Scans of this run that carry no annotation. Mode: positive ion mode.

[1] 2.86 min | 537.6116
#MZ	intensity
162.056	4272
163.060	536
190.051	3247
208.061	10000
209.064	1473
282.028	1533
453.058	8208
454.061	1415
471.069	3020
472.072	984

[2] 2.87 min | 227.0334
#MZ	intensity
134.062	1774
144.046	1947
162.057	10000
163.062	865
174.025	1371
192.038	541
200.000	629
202.020	1613
210.042	1534
220.028	1754

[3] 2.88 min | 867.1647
#MZ	intensity
208.060	1078
453.059	10000
454.063	2461
455.064	696
471.069	4614
472.075	527

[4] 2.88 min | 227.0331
#MZ	intensity
116.053	769
134.060	905
144.047	2100
162.056	10000
163.058	1075
174.024	649
208.025	599
210.025	715
211.088	649
220.029	1145

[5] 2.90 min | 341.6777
#MZ	intensity
86.103	2292
110.075	10000
129.104	2133
162.057	2517
181.100	1580
185.105	1245
186.127	1390
229.121	1302
252.109	1514
306.118	2839

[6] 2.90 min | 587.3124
#MZ	intensity
147.077	1541
156.077	1570
187.105	2018
208.060	2979
216.096	10000
234.123	4336
246.147	2642
326.169	1577
344.182	1798
443.238	1775

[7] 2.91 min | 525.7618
#MZ	intensity
156.077	2737
171.150	4614
199.147	2681
208.060	3994
230.043	2280
235.115	2367
253.128	10000
268.166	3042
301.120	1895
414.225	2280

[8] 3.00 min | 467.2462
#MZ	intensity
136.078	1084
142.085	1043
155.121	1855
157.096	914
168.079	813
175.125	789
196.067	1254
201.124	10000
449.235	1160
467.244	4399

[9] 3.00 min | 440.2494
#MZ	intensity
107.054	2250
147.046	1799
177.053	1517
246.111	4514
253.085	3499
352.152	10000
353.154	1531
369.181	6118
423.223	4143
440.252	1705

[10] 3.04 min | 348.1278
#MZ	intensity
110.077	1520
132.047	10000
136.076	2026
142.086	1464
195.088	1418
217.094	1307
244.108	3232
330.118	3857
331.125	1510
348.125	2771

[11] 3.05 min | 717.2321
#MZ	intensity
114.056	811
167.089	948
215.137	1126
340.190	1037
348.132	1271
370.069	1030
370.113	10000
371.110	2966
373.168	831
585.214	721

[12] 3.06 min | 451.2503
#MZ	intensity
86.101	3149
136.078	3159
147.113	4502
157.136	10000
185.130	2944
215.139	3027
240.098	3154
258.107	2343
258.145	2625
276.152	3406

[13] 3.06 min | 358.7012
#MZ	intensity
102.059	2428
120.084	2754
129.105	3494
147.114	3113
197.131	1713
217.134	5337
244.166	10000
245.129	2412
245.170	3318
355.195	2542

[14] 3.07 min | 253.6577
#MZ	intensity
86.101	1775
103.058	3416
104.061	1323
120.085	10000
157.138	1062
175.126	1989
187.147	1125
220.170	1711
234.949	1307
238.183	1711

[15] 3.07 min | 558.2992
#MZ	intensity
200.104	1593
213.123	1646
215.138	5146
231.095	1691
243.134	4211
244.131	1727
258.115	1346
422.153	1698
439.186	10000
440.194	1847

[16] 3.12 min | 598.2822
#MZ	intensity
110.075	2043
156.078	10000
177.055	2537
267.168	4768
278.125	1158
315.170	1097
443.213	2355
444.205	1075
596.243	1279
598.281	1711

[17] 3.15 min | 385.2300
#MZ	intensity
86.102	895
120.084	851
146.062	10000
147.065	1205
157.132	1002
162.054	681
183.152	645
192.066	8242
193.070	1166
295.103	1199

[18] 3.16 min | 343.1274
#MZ	intensity
110.077	1159
122.065	1373
130.090	961
146.060	2125
162.057	2313
164.073	4563
165.075	3708
184.039	1655
213.067	3650
343.128	10000

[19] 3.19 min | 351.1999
#MZ	intensity
120.084	3110
123.059	10000
125.071	796
130.091	1160
146.062	1974
151.087	790
162.057	7266
195.091	839
237.085	1616
238.041	1051

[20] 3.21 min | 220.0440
#MZ	intensity
91.062	472
118.070	1290
128.053	2517
132.048	1091
132.084	531
146.062	10000
184.011	1144
186.026	818
202.014	842
204.034	789

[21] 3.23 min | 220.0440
#MZ	intensity
118.068	869
128.054	1436
132.046	3350
146.062	10000
147.063	1603
162.066	1013
184.006	1875
192.032	748
202.007	1466
204.137	764

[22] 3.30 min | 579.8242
#MZ	intensity
196.141	3760
197.131	5029
199.182	5684
214.156	10000
218.144	2766
224.139	2576
225.123	3342
242.145	3391
339.164	7510
424.256	3086

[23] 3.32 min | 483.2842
#MZ	intensity
185.093	1707
213.087	1016
251.124	3511
253.140	10000
254.146	1841
294.184	1172
296.122	1759
314.132	1448
442.303	715
481.255	872

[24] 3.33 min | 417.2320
#MZ	intensity
136.077	511
143.120	565
156.080	1346
185.163	718
239.117	544
240.096	617
253.140	10000
254.143	1376
255.143	706
415.148	597

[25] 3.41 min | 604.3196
#MZ	intensity
150.094	2871
162.091	1716
180.102	2961
206.118	10000
236.115	1853
275.177	2644
454.267	4558
520.278	4609
550.293	2585
604.323	2473

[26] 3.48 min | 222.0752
#MZ	intensity
89.042	923
107.053	1132
116.053	5713
117.057	1151
134.062	3245
144.047	7412
145.050	1187
148.041	1168
162.057	10000
163.060	1519

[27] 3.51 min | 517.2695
#MZ	intensity
86.102	2277
147.116	2141
201.122	2849
215.139	2365
229.151	3391
243.135	2180
259.163	7114
287.159	10000
514.289	2966
515.288	4216

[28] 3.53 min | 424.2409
#MZ	intensity
100.081	4507
101.083	822
110.073	1415
118.089	10000
120.083	1635
123.056	685
128.072	1610
136.079	905
231.169	2228
259.166	676

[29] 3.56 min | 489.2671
#MZ	intensity
98.102	1313
116.074	1964
120.085	2285
136.078	1146
155.121	1050
159.078	1273
171.149	3179
199.145	10000
227.141	1594
263.136	1327

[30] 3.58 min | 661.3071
#MZ	intensity
86.100	2664
120.085	2170
147.113	1407
173.129	3025
201.125	1415
263.140	1392
424.214	1528
541.271	1467
617.274	1755
661.302	10000

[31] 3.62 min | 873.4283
#MZ	intensity
313.186	3252
430.154	2888
501.188	5264
558.215	4241
643.307	4019
671.296	7852
672.292	3684
742.339	5000
743.344	3809
873.429	10000

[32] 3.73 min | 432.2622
#MZ	intensity
136.078	10000
187.108	4690
215.103	4355
216.133	2607
249.161	5356
260.195	5195
279.098	5547
311.199	2732
328.189	3972
378.165	4604

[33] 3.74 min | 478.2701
#MZ	intensity
86.102	541
116.074	2074
120.083	2808
121.089	422
142.127	596
143.121	428
187.145	10000
188.147	1150
215.139	1947
263.137	1781

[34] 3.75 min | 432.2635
#MZ	intensity
86.099	1614
136.079	3503
147.115	1357
159.096	1656
201.120	1500
215.101	1385
216.123	10000
217.125	1329
249.155	1599
279.093	1393

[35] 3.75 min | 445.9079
#MZ	intensity
114.106	2549
120.083	849
131.132	1423
267.099	857
285.115	1025
384.183	701
425.215	1107
426.198	870
443.227	10000
444.230	6001

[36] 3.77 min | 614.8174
#MZ	intensity
86.100	784
120.082	918
136.075	745
200.102	1584
203.142	1294
229.150	771
244.128	10000
245.131	712
261.157	1493
357.214	764

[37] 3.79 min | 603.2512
#MZ	intensity
120.083	554
145.032	1495
177.055	10000
178.058	1252
197.127	742
201.130	716
226.120	517
231.100	829
265.154	818
341.172	623

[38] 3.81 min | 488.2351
#MZ	intensity
86.102	931
108.048	1338
120.085	1278
122.062	1774
126.057	1884
138.057	4448
166.052	10000
217.133	1401
295.164	1116
488.235	847

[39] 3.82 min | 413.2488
#MZ	intensity
86.101	2191
102.042	1683
107.053	10000
136.078	4978
149.075	3940
164.072	2323
206.082	5249
283.105	1515
411.231	1721
413.251	4434

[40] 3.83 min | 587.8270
#MZ	intensity
147.115	902
180.102	2297
181.104	789
187.144	10000
188.150	902
215.140	3054
229.114	831
260.199	947
305.185	1035
344.123	766

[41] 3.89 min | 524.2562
#MZ	intensity
84.052	1180
86.099	1226
116.079	1193
200.091	1344
211.143	1423
213.123	1180
218.102	10000
219.104	1423
228.088	1593
331.190	1469

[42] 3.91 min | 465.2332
#MZ	intensity
110.076	828
120.083	591
129.105	501
136.079	585
159.094	603
170.054	557
272.085	468
379.147	517
445.191	394
465.233	10000

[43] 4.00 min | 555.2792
#MZ	intensity
86.102	921
110.075	686
120.085	812
136.041	10000
167.075	682
180.102	1029
221.132	966
229.155	930
265.154	1589
555.279	1138

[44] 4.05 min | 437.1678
#MZ	intensity
306.053	525
316.062	930
318.045	922
349.069	1572
350.075	646
366.094	1378
367.078	633
378.095	10000
379.101	2318
420.139	2263

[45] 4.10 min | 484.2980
#MZ	intensity
110.074	8145
116.076	1436
120.083	1077
156.077	4216
293.211	1311
420.275	2588
438.293	2236
440.317	1166
466.289	3250
484.300	10000

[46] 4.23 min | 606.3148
#MZ	intensity
206.118	10000
207.120	1930
277.191	6650
278.192	1797
440.253	6187
441.252	2451
442.260	996
458.263	5381
459.265	1422
606.316	1392

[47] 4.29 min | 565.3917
#MZ	intensity
86.103	898
137.063	833
175.122	994
180.103	1331
211.147	914
217.119	768
223.101	768
242.151	823
563.354	1350
565.391	10000

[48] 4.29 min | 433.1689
#MZ	intensity
107.050	1133
121.106	1200
124.042	878
159.096	1025
161.063	1039
168.105	1059
180.103	1025
208.135	865
229.076	1763
433.169	10000

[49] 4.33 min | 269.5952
#MZ	intensity
117.038	1222
145.029	2932
177.055	10000
217.988	1050
237.005	933
253.026	2517
254.010	1884
255.017	2095
256.025	1322
268.049	1956

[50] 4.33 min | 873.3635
#MZ	intensity
177.055	1522
265.154	891
323.089	629
433.171	7700
434.174	2356
441.203	758
463.181	10000
464.184	2722
465.184	901
873.364	643

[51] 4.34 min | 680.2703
#MZ	intensity
215.141	1356
229.153	1091
235.146	1127
263.136	1549
267.174	1065
391.178	1065
460.171	10000
460.677	6138
463.187	2456
680.276	1769

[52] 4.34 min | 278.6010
#MZ	intensity
117.037	1049
145.030	2786
149.063	1024
177.055	10000
218.996	1033
240.079	1442
248.132	1736
253.030	2610
254.009	2888
255.017	3013

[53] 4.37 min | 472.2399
#MZ	intensity
120.085	795
124.077	825
168.068	788
180.102	10000
181.105	1112
207.098	740
247.084	865
303.170	1237
351.188	969
369.188	953

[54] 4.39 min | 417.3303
#MZ	intensity
95.089	7329
107.089	5737
117.075	5459
144.087	4202
192.093	4202
272.070	4878
289.107	9141
319.230	5029
364.285	5366
417.333	10000

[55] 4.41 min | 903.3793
#MZ	intensity
181.054	1156
230.119	810
265.152	1199
267.170	581
306.068	562
412.205	704
463.179	10000
464.184	4092
483.214	1032
529.275	618

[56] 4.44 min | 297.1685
#MZ	intensity
110.063	2269
124.078	4185
125.082	2048
126.095	3579
164.073	2302
211.124	2512
225.137	3096
271.146	3184
283.147	2114
285.160	10000

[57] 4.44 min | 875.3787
#MZ	intensity
120.082	666
229.156	1289
234.104	516
261.159	837
374.243	516
390.108	525
587.314	533
593.330	734
637.304	615
875.381	10000

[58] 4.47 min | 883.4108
#MZ	intensity
315.128	1284
323.090	4436
324.095	1046
439.185	3008
440.181	1154
589.247	1212
615.240	837
617.248	10000
618.257	3960
619.243	1180

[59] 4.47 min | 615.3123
#MZ	intensity
202.084	7021
313.151	3782
325.150	4141
365.143	10000
366.149	4626
490.228	7554
491.234	5796
492.243	4182
613.296	5132
615.311	7866

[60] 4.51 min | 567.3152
#MZ	intensity
116.074	1196
120.083	2178
216.136	1091
234.148	4812
261.113	1434
311.173	10000
312.168	1980
565.326	1091
565.369	2261
567.318	7285

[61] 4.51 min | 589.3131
#MZ	intensity
343.164	10000
344.170	3831
466.228	629
467.236	707
468.243	807
469.255	480
589.314	911

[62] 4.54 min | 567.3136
#MZ	intensity
120.082	4971
191.083	3174
234.150	2810
259.110	2974
259.171	2695
261.121	3557
311.174	6646
312.176	2925
565.363	5039
567.310	10000

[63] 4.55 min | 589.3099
#MZ	intensity
120.088	571
147.046	452
206.118	634
229.127	466
327.186	466
343.162	10000
344.169	4636
466.235	529
467.246	791
468.244	833

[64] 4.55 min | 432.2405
#MZ	intensity
86.100	1469
91.058	622
107.089	718
118.089	10000
119.089	1918
120.077	673
147.120	1155
180.099	603
181.113	609
240.107	725

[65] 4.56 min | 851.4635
#MZ	intensity
169.099	2571
245.186	1606
282.177	2966
292.129	2266
411.197	2561
413.273	10000
414.281	1733
720.368	2494
808.009	2494
851.463	3652

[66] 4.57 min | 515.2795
#MZ	intensity
116.079	1025
123.049	1339
126.025	1121
145.101	1168
161.133	1140
177.055	1757
185.132	1121
369.206	1339
513.281	1605
515.284	10000

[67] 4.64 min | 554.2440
#MZ	intensity
116.073	666
137.061	753
148.005	1050
177.059	1332
413.257	922
484.241	1224
524.292	1060
536.248	1030
551.351	963
554.243	10000

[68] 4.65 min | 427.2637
#MZ	intensity
110.075	674
118.089	2054
123.087	662
137.061	1018
159.118	706
165.091	4517
175.105	623
225.161	1024
233.096	579
427.262	10000

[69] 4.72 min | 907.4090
#MZ	intensity
177.052	359
180.101	565
187.106	359
215.136	366
226.111	414
289.141	373
529.202	377
641.242	880
905.367	351
907.413	10000

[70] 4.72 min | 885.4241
#MZ	intensity
177.055	1394
250.141	1709
267.170	8032
268.174	1052
353.102	2510
373.132	998
416.088	1043
441.208	1439
619.264	10000
620.261	3120

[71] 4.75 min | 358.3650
#MZ	intensity
125.060	216
135.119	419
143.088	263
145.101	247
147.086	456
184.207	1556
200.204	477
202.219	3513
203.225	371
358.365	10000

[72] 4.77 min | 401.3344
#MZ	intensity
98.064	1015
107.052	742
133.105	1015
135.119	665
149.135	848
191.089	848
228.049	10000
348.283	944
366.301	1525
384.311	688

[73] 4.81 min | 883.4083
#MZ	intensity
267.166	2257
293.148	4907
294.156	1085
295.239	1172
325.117	1093
351.082	3125
439.181	4121
617.246	10000
618.247	1855
883.397	2739

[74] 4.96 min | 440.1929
#MZ	intensity
145.030	2307
177.056	10000
178.058	1333
325.105	457
351.082	1302
440.192	400

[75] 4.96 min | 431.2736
#MZ	intensity
107.089	1304
123.082	927
130.084	812
146.027	770
147.051	779
147.118	812
159.120	1238
355.239	795
429.226	762
431.273	10000

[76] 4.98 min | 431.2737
#MZ	intensity
107.087	1048
145.105	1698
147.118	1553
149.097	1110
175.149	1309
191.106	1033
199.151	1063
337.253	1316
355.261	1599
431.272	10000

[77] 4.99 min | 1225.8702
#MZ	intensity
355.263	1282
373.272	5225
374.274	1238
391.281	3831
392.285	1104
409.293	1482
410.294	463
817.582	10000
818.584	5503
819.587	1515

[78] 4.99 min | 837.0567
#MZ	intensity
355.261	977
373.272	1881
374.276	630
391.284	756
426.319	2393
427.321	720
431.274	10000
432.278	1749
632.412	548
632.913	412

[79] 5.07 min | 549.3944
#MZ	intensity
175.125	1283
184.074	989
195.101	1207
243.133	1082
250.144	1022
355.262	997
457.190	889
531.392	939
547.359	2573
549.397	10000

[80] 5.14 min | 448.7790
#MZ	intensity
145.104	955
159.119	1283
195.138	1010
337.247	1115
355.262	5571
356.264	1537
373.269	1249
429.227	3127
446.283	1129
447.239	10000

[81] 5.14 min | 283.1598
#MZ	intensity
95.090	4285
105.076	4619
119.089	4143
145.103	4634
159.117	5571
161.132	3953
206.113	7666
215.119	7256
224.124	10000
271.120	5542

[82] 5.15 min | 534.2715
#MZ	intensity
429.231	2469
447.240	7466
448.242	1577
465.250	10000
466.255	3357
483.258	2654
484.261	1359
511.253	1970
531.339	990
532.352	1102

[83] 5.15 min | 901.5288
#MZ	intensity
373.270	1621
374.268	1971
379.290	2351
391.289	1725
431.268	2256
491.309	10000
492.309	3525
855.519	2133
856.531	2891
901.536	4246

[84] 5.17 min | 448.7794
#MZ	intensity
159.117	1087
195.136	724
337.253	1028
355.260	6812
356.264	2090
373.273	771
411.219	665
429.226	2458
446.273	1005
447.238	10000

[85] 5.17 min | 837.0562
#MZ	intensity
373.271	646
391.282	823
426.319	1245
431.274	10000
432.277	1744
632.410	824
632.913	655

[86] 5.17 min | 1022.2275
#MZ	intensity
355.265	969
373.273	5630
374.272	2079
391.281	10000
392.286	2179
613.283	1663
614.280	914
615.283	1077
817.581	2837
818.587	1566

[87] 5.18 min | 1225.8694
#MZ	intensity
373.273	6440
374.273	849
391.281	3628
392.286	2161
799.569	720
817.582	10000
818.578	4224
819.589	2070
820.607	404

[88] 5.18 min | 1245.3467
#MZ	intensity
391.281	1909
426.318	5732
427.323	1544
431.273	3384
817.586	1626
818.566	1722
837.565	1351
839.567	10000
840.563	3501
841.554	1255

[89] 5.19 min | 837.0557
#MZ	intensity
373.272	750
391.281	800
426.318	1007
431.274	10000
432.278	1842

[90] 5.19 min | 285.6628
#MZ	intensity
95.090	3569
131.088	2966
159.119	5737
161.134	5791
197.110	5176
206.115	10000
215.119	8462
224.126	8462
233.131	3418
271.123	2878

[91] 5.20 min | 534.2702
#MZ	intensity
184.073	2162
429.233	1332
447.240	6108
448.232	1896
465.250	10000
466.246	1639
483.263	3413
531.324	2208
532.325	1486
532.370	1388

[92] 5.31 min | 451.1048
#MZ	intensity
117.034	878
145.029	2030
169.050	816
177.011	864
177.056	10000
195.144	844
205.039	1838
243.016	1433
287.043	1029
437.076	926

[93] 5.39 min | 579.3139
#MZ	intensity
116.074	2952
120.085	2417
176.110	4185
188.144	2206
245.164	1892
289.187	10000
290.190	1798
317.185	1868
576.370	3037
577.376	2856

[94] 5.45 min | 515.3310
#MZ	intensity
161.135	463
195.099	1581
214.034	453
393.120	1083
431.250	1022
449.257	590
467.272	1259
513.303	641
513.352	1934
515.335	10000

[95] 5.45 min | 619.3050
#MZ	intensity
148.002	7700
202.083	2781
395.256	5503
477.986	4241
484.243	4766
502.256	6938
520.264	2651
522.247	2781
540.003	7275
619.313	10000

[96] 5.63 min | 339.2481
#MZ	intensity
120.083	1466
121.091	1566
124.076	1416
180.103	10000
181.105	2732
222.042	1957
224.061	3467
240.054	3394
242.068	5835
258.062	1851

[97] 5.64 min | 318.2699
#MZ	intensity
120.086	2676
121.092	1593
180.102	10000
181.112	1406
196.064	1456
204.032	1274
206.051	2876
240.054	2517
242.070	3708
258.065	2203

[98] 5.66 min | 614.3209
#MZ	intensity
180.102	3691
202.084	1909
208.060	955
303.168	1888
313.151	10000
314.155	1239
315.166	2720
325.151	5869
327.165	1027
462.267	898

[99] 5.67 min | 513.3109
#MZ	intensity
180.104	7837
181.106	1951
209.110	918
225.110	3430
329.119	894
347.126	1021
365.135	2397
367.159	1812
511.308	1431
513.314	10000

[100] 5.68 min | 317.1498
#MZ	intensity
107.090	619
180.103	10000
181.107	567
204.035	806
206.050	523
222.044	912
224.055	852
240.055	1764
242.069	2676
258.066	1005

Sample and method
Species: Mus musculus
Instrument: maXis 4G
Preparation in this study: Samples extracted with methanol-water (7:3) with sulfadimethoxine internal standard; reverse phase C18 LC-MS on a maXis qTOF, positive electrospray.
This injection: extract: methanol-water (7:3); time: time point 3; treatment: phenylalanocholic, leucocholic and tyrosocholic acid gavage; material: feces
Dataset: Bile acids gavage experiment
